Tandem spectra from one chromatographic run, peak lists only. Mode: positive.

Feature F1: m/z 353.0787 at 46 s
	353.079	100%
	219.058	63%
	183.102	59%
	195.060	50%
	199.084	50%
	219.083	45%
	327.152	45%
	169.136	45%
	307.145	43%
	209.079	39%
	98.063	39%
	211.106	38%
	134.060	38%
	237.071	38%
	115.039	37%
	173.049	37%
	161.140	36%
	209.049	36%
	208.058	35%
	326.950	35%
	335.081	35%
	87.081	34%
	250.964	34%
	310.155	34%
	120.043	33%
	174.982	33%
	189.040	33%
	231.074	33%

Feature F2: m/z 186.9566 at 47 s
	163.965	100%
	144.087	92%
	146.060	77%
	181.948	57%
	163.941	56%
	173.046	54%
	107.089	53%
	117.959	48%
	141.959	45%
	134.102	44%
	159.977	44%
	153.095	43%
	170.117	43%
	142.069	42%
	170.062	42%
	122.055	42%
	143.073	42%
	142.119	41%
	146.126	41%
	169.086	41%
	115.049	40%
	108.087	40%
	146.082	40%
	146.968	40%
	153.060	40%
	152.107	39%
	175.053	39%
	113.965	38%

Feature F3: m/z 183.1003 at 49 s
	183.101	100%
	125.059	11%
	159.967	9%
	97.968	7%
	165.091	6%
	144.000	6%
	167.070	6%
	109.061	5%
	159.067	5%
	137.103	5%
	123.079	5%
	85.064	5%
	169.808	5%
	95.053	5%
	155.002	5%
	142.962	5%
	147.080	4%
	140.043	4%
	167.102	4%
	170.221	4%
	162.055	4%
	165.065	4%
	91.055	4%
	141.959	4%
	111.044	4%
	112.132	4%
	165.114	4%
	113.039	4%

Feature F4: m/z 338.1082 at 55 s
	338.105	100%
	183.100	75%
	188.074	72%
	205.096	61%
	105.036	57%
	334.961	39%
	125.096	37%
	138.061	35%
	200.127	35%
	223.108	33%
	180.094	32%
	252.112	32%
	220.090	31%
	227.127	31%
	320.171	31%
	147.115	30%
	186.144	30%
	181.080	30%
	184.102	30%
	155.049	29%
	178.006	29%
	321.106	29%
	201.075	28%
	257.092	28%
	157.079	28%
	263.131	28%
	292.210	28%
	126.056	27%

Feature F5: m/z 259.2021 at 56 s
	259.200	100%
	114.091	82%
	128.074	46%
	207.053	42%
	225.153	41%
	179.090	37%
	175.074	33%
	242.184	33%
	180.089	31%
	101.120	30%
	146.114	30%
	132.102	27%
	163.109	26%
	101.019	26%
	192.068	26%
	195.104	25%
	252.080	25%
	241.173	25%
	245.088	25%
	100.115	24%
	157.067	24%
	169.094	24%
	197.020	24%
	214.138	24%
	248.091	24%
	159.088	24%
	102.090	24%
	109.099	24%

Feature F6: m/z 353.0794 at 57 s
	195.061	100%
	353.076	85%
	218.143	67%
	267.126	56%
	217.095	49%
	199.084	39%
	209.078	37%
	114.092	35%
	273.109	35%
	176.128	33%
	223.091	33%
	167.038	32%
	316.164	32%
	325.095	32%
	173.151	32%
	281.971	32%
	235.104	31%
	146.117	31%
	167.081	31%
	194.076	31%
	231.147	31%
	111.115	30%
	351.218	30%
	219.061	29%
	183.101	29%
	193.075	28%
	264.165	28%
	351.251	28%

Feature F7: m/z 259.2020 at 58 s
	259.202	100%
	146.117	68%
	242.183	65%
	114.093	64%
	253.063	54%
	198.871	50%
	100.137	46%
	243.128	44%
	132.038	41%
	116.067	39%
	143.107	38%
	187.105	38%
	193.077	36%
	104.135	35%
	154.033	34%
	223.135	34%
	143.062	33%
	199.062	33%
	180.094	32%
	110.062	32%
	125.065	31%
	206.150	31%
	215.122	31%
	159.100	29%
	166.065	29%
	225.150	29%
	111.097	29%
	189.045	29%

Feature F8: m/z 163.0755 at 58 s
	105.034	100%
	163.074	68%
	147.065	61%
	122.029	30%
	94.133	27%
	146.093	26%
	113.967	25%
	137.044	25%
	145.102	23%
	94.856	23%
	97.992	23%
	123.041	23%
	128.048	23%
	106.039	22%
	122.060	22%
	125.987	22%
	145.054	20%
	126.099	18%
	99.082	18%
	88.047	13%
	144.122	13%
	130.081	9%
	139.055	8%

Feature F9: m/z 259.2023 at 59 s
	259.202	100%
	114.090	48%
	146.120	39%
	242.174	37%
	128.072	29%
	143.107	27%
	185.085	22%
	196.928	22%
	217.010	21%
	110.062	21%
	157.090	20%
	243.168	19%
	171.101	19%
	171.052	18%
	224.122	18%
	146.150	18%
	162.111	18%
	191.022	17%
	125.103	17%
	142.122	17%
	148.061	17%
	202.977	17%
	225.143	17%
	121.060	17%
	137.098	16%
	180.097	16%
	89.057	16%
	153.096	16%

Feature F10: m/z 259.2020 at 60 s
	259.202	100%
	180.091	86%
	240.161	74%
	114.091	64%
	153.060	52%
	243.167	51%
	82.015	50%
	96.081	50%
	237.957	48%
	91.061	46%
	202.072	45%
	101.070	44%
	174.076	44%
	241.226	44%
	149.095	44%
	175.111	44%
	214.106	44%
	183.159	43%
	223.135	42%
	132.102	41%
	171.086	41%
	100.078	39%
	123.118	38%
	143.116	38%
	223.204	38%
	100.111	37%
	153.095	37%
	207.141	37%

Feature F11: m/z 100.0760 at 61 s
	100.076	100%
	76.551	23%

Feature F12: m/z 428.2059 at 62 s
	114.092	100%
	149.059	55%
	115.093	25%
	113.071	17%
	267.155	16%
	205.092	16%
	211.005	16%
	150.067	15%
	203.048	15%
	159.100	15%
	96.079	15%
	267.128	15%
	172.130	14%
	202.154	14%
	272.252	14%
	231.195	14%
	295.051	14%
	308.145	14%
	302.058	13%
	114.116	13%
	269.004	13%
	337.100	13%
	225.107	13%
	229.105	13%
	350.141	13%
	313.209	13%
	215.038	12%
	257.143	12%

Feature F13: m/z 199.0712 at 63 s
	95.047	100%
	139.077	99%
	177.071	97%
	109.084	92%
	126.029	92%
	141.055	90%
	174.795	87%
	123.041	86%
	101.062	83%
	114.094	82%
	181.082	82%
	171.085	79%
	127.078	78%
	137.097	77%
	179.002	77%
	107.048	71%
	163.094	71%
	171.119	71%
	99.042	70%
	154.097	68%
	176.970	65%
	148.069	64%
	178.069	64%
	159.067	62%
	183.102	62%
	84.961	61%
	140.047	61%
	155.069	61%

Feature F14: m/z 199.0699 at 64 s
	140.051	100%
	143.112	97%
	199.069	95%
	183.105	89%
	180.095	86%
	95.047	84%
	179.057	84%
	190.078	84%
	123.123	78%
	181.087	78%
	99.082	76%
	94.073	75%
	125.023	74%
	137.834	74%
	164.101	74%
	109.102	71%
	181.045	71%
	141.055	70%
	97.029	69%
	127.051	69%
	171.028	68%
	179.092	67%
	182.076	67%
	155.069	66%
	99.042	64%
	123.046	64%
	158.004	63%
	158.960	63%

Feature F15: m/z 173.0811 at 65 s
	137.057	100%
	155.108	88%
	156.140	84%
	173.079	83%
	130.124	68%
	111.080	55%
	114.089	52%
	95.051	46%
	97.079	36%
	125.986	35%
	130.147	35%
	127.078	34%
	155.133	32%
	91.053	30%
	97.064	29%
	156.073	29%
	95.084	29%
	115.094	28%
	125.060	27%
	93.069	27%
	155.069	26%
	110.108	25%
	148.925	25%
	121.025	25%
	109.072	24%
	118.976	24%
	156.108	23%
	83.093	23%

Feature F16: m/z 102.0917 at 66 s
	102.090	100%
	97.029	34%
	88.026	24%
	84.082	18%
	95.931	12%

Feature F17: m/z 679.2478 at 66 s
	365.135	100%
	337.104	97%
	366.138	57%
	205.089	27%
	218.104	20%
	338.103	20%
	229.021	19%
	137.062	18%
	317.122	18%
	492.118	17%
	206.059	17%
	343.090	16%
	339.099	15%
	338.145	15%
	163.073	15%
	337.158	14%
	282.171	14%
	510.105	14%
	251.020	14%
	167.068	13%
	386.118	13%
	449.199	13%
	489.185	13%
	279.067	13%
	549.183	13%
	367.133	12%
	417.054	12%
	481.264	12%

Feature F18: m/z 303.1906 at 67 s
	303.192	100%
	116.071	67%
	114.092	51%
	121.062	39%
	301.187	37%
	183.108	36%
	270.062	35%
	288.200	34%
	163.107	34%
	207.067	33%
	172.064	32%
	133.095	32%
	137.059	32%
	114.056	31%
	115.077	31%
	157.085	31%
	271.085	31%
	179.076	31%
	190.051	31%
	155.039	30%
	266.136	30%
	267.162	30%
	266.993	29%
	285.141	29%
	285.218	28%
	105.083	28%
	132.097	28%
	261.059	28%

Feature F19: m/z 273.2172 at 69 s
	273.219	100%
	114.090	55%
	142.091	39%
	129.062	25%
	227.024	24%
	239.129	24%
	230.023	24%
	181.101	22%
	109.104	21%
	123.079	21%
	210.148	21%
	96.093	20%
	236.169	20%
	95.045	19%
	160.135	19%
	195.098	19%
	257.152	19%
	197.045	19%
	165.088	19%
	172.062	19%
	254.110	18%
	201.126	18%
	115.097	18%
	189.109	18%
	167.073	18%
	149.067	17%
	196.078	17%
	211.140	17%

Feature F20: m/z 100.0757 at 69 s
	100.075	100%
	81.067	21%
	83.053	21%

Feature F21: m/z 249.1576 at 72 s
	136.075	100%
	114.091	74%
	137.079	29%
	144.098	16%
	197.053	16%
	95.055	16%
	205.042	16%
	217.075	15%
	239.090	15%
	150.067	14%
	167.974	14%
	189.090	14%
	191.099	14%
	203.059	14%
	117.093	14%
	182.997	14%
	233.125	14%
	122.066	13%
	188.042	13%
	142.091	13%
	197.117	13%
	136.034	13%
	179.108	12%
	209.103	12%
	239.118	12%
	128.072	12%
	207.116	12%
	246.987	12%

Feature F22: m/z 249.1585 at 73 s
	136.074	100%
	117.100	33%
	128.075	30%
	115.096	28%
	177.068	28%
	149.095	27%
	123.081	26%
	157.098	26%
	183.110	26%
	198.124	25%
	138.126	23%
	186.109	22%
	197.081	22%
	214.115	22%
	213.114	21%
	215.079	21%
	227.072	21%
	230.138	18%
	195.071	18%
	218.083	18%
	232.088	18%
	114.094	17%
	137.078	16%
	149.068	16%
	231.083	15%
	244.979	15%
	184.002	15%
	184.085	15%

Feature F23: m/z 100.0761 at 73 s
	100.075	100%
	81.069	26%
	83.053	24%

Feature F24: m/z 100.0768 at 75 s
	100.076	100%
	81.069	19%

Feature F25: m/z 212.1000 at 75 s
	149.059	100%
	105.034	65%
	195.120	23%
	165.052	16%
	150.063	13%
	143.995	13%
	149.092	10%
	165.128	10%
	101.022	9%
	195.154	9%
	91.051	8%
	170.060	8%
	204.114	8%
	131.928	8%
	181.056	8%
	163.038	8%
	196.131	8%
	189.052	8%
	127.081	7%
	151.030	7%
	162.042	7%
	181.109	7%
	100.093	7%
	106.055	7%
	178.120	6%
	95.047	6%
	153.097	6%
	175.100	6%

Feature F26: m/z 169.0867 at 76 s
	151.098	100%
	160.080	92%
	98.040	86%
	125.089	80%
	141.069	79%
	105.073	74%
	144.965	73%
	123.083	71%
	110.072	70%
	140.126	67%
	161.072	67%
	109.065	63%
	151.075	61%
	127.148	59%
	153.087	58%
	133.096	57%
	141.089	57%
	81.072	54%
	123.048	52%
	126.038	52%
	133.065	52%
	129.017	50%
	134.047	46%
	143.993	46%
	138.950	44%
	167.074	43%
	169.089	43%
	110.033	42%

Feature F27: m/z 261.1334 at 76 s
	261.130	100%
	143.110	48%
	225.141	36%
	227.164	29%
	197.076	27%
	234.158	25%
	243.031	25%
	196.083	21%
	259.049	21%
	240.078	20%
	101.019	19%
	151.111	19%
	183.143	19%
	243.179	19%
	209.161	18%
	207.139	18%
	244.120	18%
	127.112	18%
	141.095	18%
	171.140	17%
	191.088	17%
	180.097	17%
	83.050	17%
	112.088	17%
	225.110	17%
	142.053	16%
	116.067	16%
	97.070	16%

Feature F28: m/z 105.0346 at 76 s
	105.034	100%
	87.046	25%

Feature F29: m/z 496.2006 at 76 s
	337.105	100%
	185.080	31%
	338.110	19%
	137.060	10%
	181.072	8%
	336.244	8%
	209.079	8%
	365.136	8%
	237.173	7%
	170.060	7%
	378.178	7%
	290.053	6%
	150.074	6%
	201.047	6%
	155.074	6%
	377.143	6%
	261.101	6%
	166.122	6%
	167.087	6%
	339.127	6%
	178.056	5%
	183.094	5%
	251.085	5%
	258.058	5%
	401.113	5%
	127.042	5%
	325.152	5%
	337.269	5%

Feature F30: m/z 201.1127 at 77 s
	183.100	100%
	99.043	48%
	165.089	38%
	184.099	37%
	159.087	33%
	158.995	32%
	125.092	29%
	141.104	29%
	147.079	29%
	193.077	29%
	93.067	29%
	101.061	29%
	125.023	29%
	155.113	29%
	181.093	27%
	139.116	27%
	109.100	26%
	164.070	26%
	184.169	26%
	143.107	25%
	167.099	25%
	135.957	24%
	185.114	24%
	85.066	24%
	88.075	24%
	132.017	22%
	167.079	22%
	183.075	21%

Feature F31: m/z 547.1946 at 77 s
	337.104	100%
	338.105	26%
	347.142	13%
	384.101	12%
	223.070	12%
	215.049	11%
	150.062	10%
	199.062	10%
	409.046	10%
	524.902	10%
	157.083	10%
	306.271	10%
	373.112	10%
	205.104	9%
	291.090	9%
	364.070	9%
	385.142	9%
	177.057	9%
	320.174	9%
	233.081	9%
	292.081	9%
	130.065	9%
	163.076	9%
	217.042	8%
	371.079	8%
	371.141	8%
	263.074	8%
	247.086	8%

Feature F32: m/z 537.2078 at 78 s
	337.104	100%
	338.108	39%
	225.111	18%
	339.114	12%
	369.102	11%
	126.049	10%
	187.091	10%
	277.057	10%
	226.115	10%
	338.174	10%
	377.224	10%
	144.105	10%
	484.063	10%
	291.117	9%
	166.111	9%
	215.023	9%
	336.252	9%
	366.156	9%
	87.997	9%
	306.340	9%
	391.169	9%
	295.113	9%
	243.090	8%
	245.059	8%
	267.051	8%
	112.107	8%
	185.117	8%
	361.235	8%

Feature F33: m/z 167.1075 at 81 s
	149.064	100%
	167.110	90%
	95.086	66%
	125.105	62%
	121.104	57%
	124.089	55%
	105.034	53%
	123.078	52%
	148.077	51%
	80.945	49%
	84.974	48%
	120.086	47%
	85.067	46%
	122.112	46%
	149.018	46%
	138.107	46%
	115.968	45%
	107.087	44%
	123.121	42%
	126.003	42%
	109.069	42%
	139.076	41%
	151.079	41%
	131.084	38%
	149.102	38%
	151.099	38%
	105.068	37%
	141.055	37%

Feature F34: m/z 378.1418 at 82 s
	199.061	100%
	183.098	56%
	223.094	44%
	140.048	42%
	182.049	40%
	180.089	37%
	181.085	36%
	176.122	34%
	181.051	31%
	363.320	31%
	155.071	27%
	159.101	27%
	248.184	27%
	150.069	27%
	269.096	27%
	197.131	26%
	97.064	25%
	362.184	25%
	142.091	25%
	173.130	24%
	340.114	24%
	131.076	24%
	180.046	24%
	132.100	23%
	186.075	23%
	183.124	23%
	257.005	22%
	145.054	21%

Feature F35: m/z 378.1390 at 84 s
	199.062	100%
	140.050	61%
	155.071	50%
	200.066	36%
	109.100	29%
	151.099	29%
	218.139	29%
	176.122	27%
	208.044	27%
	111.877	26%
	167.105	26%
	221.017	26%
	133.084	25%
	323.195	25%
	180.089	25%
	250.092	25%
	256.092	25%
	130.051	24%
	310.148	24%
	135.075	24%
	85.031	23%
	200.141	23%
	166.088	23%
	360.087	23%
	116.082	22%
	186.149	22%
	223.121	22%
	239.998	22%

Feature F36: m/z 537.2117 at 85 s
	337.104	100%
	225.112	47%
	338.110	24%
	365.134	22%
	223.094	18%
	117.996	12%
	172.143	11%
	457.203	11%
	185.079	10%
	277.185	10%
	183.067	10%
	227.093	10%
	234.173	9%
	201.056	9%
	225.147	9%
	325.124	9%
	193.017	9%
	199.062	9%
	215.058	8%
	347.146	8%
	383.139	8%
	150.070	8%
	283.137	8%
	378.105	8%
	229.078	8%
	239.056	8%
	339.106	8%
	378.140	8%

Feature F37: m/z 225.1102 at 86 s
	225.108	100%
	166.124	35%
	189.138	29%
	145.104	25%
	180.126	25%
	210.993	24%
	215.050	24%
	129.069	23%
	123.081	23%
	81.030	22%
	209.158	22%
	105.032	22%
	121.100	22%
	141.955	21%
	163.026	21%
	173.114	21%
	182.087	21%
	165.093	20%
	115.904	20%
	208.155	20%
	138.095	20%
	206.150	18%
	179.145	17%
	147.183	17%
	151.114	17%
	176.085	17%
	196.072	17%
	156.078	17%

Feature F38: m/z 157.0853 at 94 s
	157.082	100%
	139.079	67%
	141.091	60%
	97.066	48%
	142.084	39%
	146.059	34%
	115.109	33%
	95.084	30%
	91.059	30%
	80.061	29%
	127.978	29%
	144.098	28%
	137.114	26%
	138.933	26%
	129.051	26%
	123.081	25%
	139.046	25%
	112.084	24%
	140.086	22%
	113.962	21%
	135.982	21%
	99.048	21%
	111.084	21%
	129.144	21%
	101.022	19%
	106.993	17%
	110.066	17%
	107.052	15%

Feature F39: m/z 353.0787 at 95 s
	183.096	100%
	98.977	61%
	195.091	53%
	223.090	50%
	253.066	45%
	189.161	43%
	195.062	43%
	263.077	43%
	166.088	43%
	182.963	43%
	151.109	41%
	144.133	39%
	256.302	39%
	267.143	39%
	353.079	39%
	351.173	39%
	167.107	38%
	206.876	38%
	217.095	38%
	240.994	38%
	100.068	37%
	225.258	36%
	125.109	36%
	160.994	36%
	219.083	36%
	169.100	34%
	333.206	34%
	89.061	34%

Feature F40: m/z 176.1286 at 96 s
	141.093	100%
	95.086	73%
	159.101	63%
	176.126	59%
	123.079	51%
	97.064	47%
	135.124	43%
	129.090	40%
	116.979	39%
	158.114	38%
	101.055	37%
	131.003	37%
	129.052	36%
	125.005	36%
	136.083	36%
	158.997	36%
	157.088	35%
	90.983	33%
	142.096	33%
	166.099	33%
	106.992	33%
	113.098	33%
	111.086	32%
	165.007	31%
	98.071	30%
	117.093	29%
	149.044	29%
	131.121	28%

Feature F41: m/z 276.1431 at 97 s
	162.039	100%
	99.050	98%
	116.036	94%
	276.146	79%
	161.148	75%
	178.999	70%
	257.257	69%
	260.199	66%
	139.082	65%
	162.106	64%
	86.094	63%
	117.039	63%
	129.069	62%
	81.988	61%
	140.114	61%
	218.114	61%
	247.043	61%
	126.092	60%
	149.093	60%
	210.079	60%
	189.098	59%
	207.062	57%
	223.129	57%
	233.137	57%
	178.080	56%
	105.075	55%
	132.068	55%
	151.114	55%

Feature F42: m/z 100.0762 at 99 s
	100.075	100%
	86.929	17%

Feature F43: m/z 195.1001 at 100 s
	195.098	100%
	108.071	93%
	97.993	84%
	154.955	82%
	95.073	73%
	143.088	70%
	178.126	69%
	179.114	68%
	155.069	63%
	115.111	62%
	133.089	61%
	153.085	60%
	121.060	58%
	155.086	58%
	183.016	58%
	135.075	53%
	176.101	53%
	151.111	52%
	179.090	51%
	125.065	49%
	135.041	49%
	173.065	49%
	193.083	49%
	141.053	48%
	121.097	46%
	150.054	44%
	148.036	43%
	177.116	39%

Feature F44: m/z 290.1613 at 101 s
	176.056	100%
	123.045	84%
	130.088	76%
	165.060	74%
	207.066	62%
	85.101	59%
	247.077	55%
	89.061	54%
	172.136	54%
	190.125	52%
	201.064	52%
	164.083	50%
	125.096	50%
	144.105	50%
	129.056	48%
	119.052	47%
	272.151	47%
	219.039	45%
	179.036	44%
	130.052	44%
	241.040	44%
	134.058	43%
	273.073	43%
	95.084	42%
	132.029	41%
	273.132	41%
	111.122	41%
	125.065	40%

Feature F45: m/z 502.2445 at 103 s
	188.130	100%
	142.124	23%
	115.114	18%
	137.062	17%
	143.124	16%
	326.114	14%
	116.116	10%
	368.064	10%
	261.111	10%
	97.105	10%
	214.977	10%
	436.134	10%
	229.021	10%
	243.056	10%
	371.125	10%
	298.126	10%
	273.112	10%
	318.100	9%
	195.008	9%
	299.143	9%
	305.127	9%
	343.032	9%
	390.127	9%
	183.070	9%
	301.113	9%
	107.044	9%
	242.208	9%
	400.289	9%

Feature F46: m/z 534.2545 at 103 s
	337.105	100%
	188.127	96%
	149.061	35%
	185.082	27%
	218.138	20%
	369.110	14%
	183.103	14%
	332.142	14%
	223.098	13%
	338.105	12%
	315.125	10%
	335.180	10%
	321.096	10%
	272.094	10%
	184.077	9%
	272.163	9%
	443.015	9%
	170.055	9%
	105.038	9%
	385.154	9%
	514.213	8%
	172.080	8%
	239.099	8%
	201.116	8%
	316.156	8%
	318.171	8%
	417.083	8%
	531.344	8%

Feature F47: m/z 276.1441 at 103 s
	276.145	100%
	75.004	56%
	135.094	56%
	147.118	56%
	100.931	54%
	237.041	54%
	250.086	54%
	259.131	51%
	99.044	47%
	144.098	46%
	153.149	46%
	274.151	46%
	127.112	46%
	257.264	44%
	77.923	42%
	162.037	42%
	241.145	42%
	257.238	41%
	95.053	41%
	174.084	41%
	173.054	40%
	159.080	38%
	117.067	37%
	193.080	37%
	207.139	37%
	242.103	37%
	213.112	36%
	225.154	36%

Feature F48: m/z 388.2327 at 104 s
	188.129	100%
	189.133	20%
	142.126	9%
	195.127	7%
	368.209	7%
	184.102	6%
	133.057	6%
	226.112	6%
	157.989	6%
	225.103	6%
	245.131	6%
	188.047	6%
	214.141	6%
	245.184	6%
	187.067	6%
	233.075	6%
	328.170	6%
	135.080	5%
	137.097	5%
	277.075	5%
	298.047	5%
	116.071	5%
	133.114	5%
	283.027	5%
	132.013	5%
	190.135	5%
	199.062	5%
	282.836	5%

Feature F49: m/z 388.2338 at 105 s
	188.129	100%
	142.122	26%
	115.112	22%
	189.132	20%
	241.037	10%
	99.078	9%
	199.101	8%
	254.150	8%
	183.116	7%
	225.091	7%
	278.142	7%
	144.105	7%
	201.109	7%
	288.022	7%
	95.086	6%
	355.177	6%
	97.101	6%
	99.046	6%
	143.123	6%
	214.086	6%
	227.096	6%
	368.213	6%
	171.091	6%
	128.105	6%
	174.990	6%
	190.115	6%
	298.129	6%
	183.099	6%

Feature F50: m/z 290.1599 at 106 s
	139.040	100%
	290.160	74%
	123.043	63%
	130.052	57%
	176.053	51%
	132.100	31%
	164.086	31%
	130.091	28%
	179.071	28%
	163.033	27%
	209.126	27%
	88.075	26%
	107.077	26%
	131.053	26%
	191.102	26%
	132.028	25%
	230.102	25%
	239.099	25%
	230.126	24%
	144.138	24%
	140.112	24%
	214.065	24%
	217.045	24%
	182.084	23%
	99.942	23%
	164.066	23%
	180.078	23%
	185.093	22%

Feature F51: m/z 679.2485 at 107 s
	365.137	100%
	337.105	40%
	366.141	37%
	188.124	26%
	338.107	26%
	616.279	18%
	199.031	15%
	111.884	15%
	228.131	15%
	315.130	14%
	479.143	14%
	105.036	14%
	396.116	14%
	677.290	14%
	164.073	13%
	242.032	13%
	167.002	13%
	205.021	13%
	227.058	13%
	257.044	13%
	262.079	13%
	390.176	13%
	163.082	12%
	206.059	12%
	447.129	12%
	235.026	12%
	593.258	12%
	518.134	11%

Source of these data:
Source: Homo sapiens
Instrument: maXis
Preparation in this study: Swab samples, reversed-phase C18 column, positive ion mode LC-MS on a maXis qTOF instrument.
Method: C18 column, positive mode, maXis
Material: swab, mouth
Dataset: Surferbiome Morocco
MassIVE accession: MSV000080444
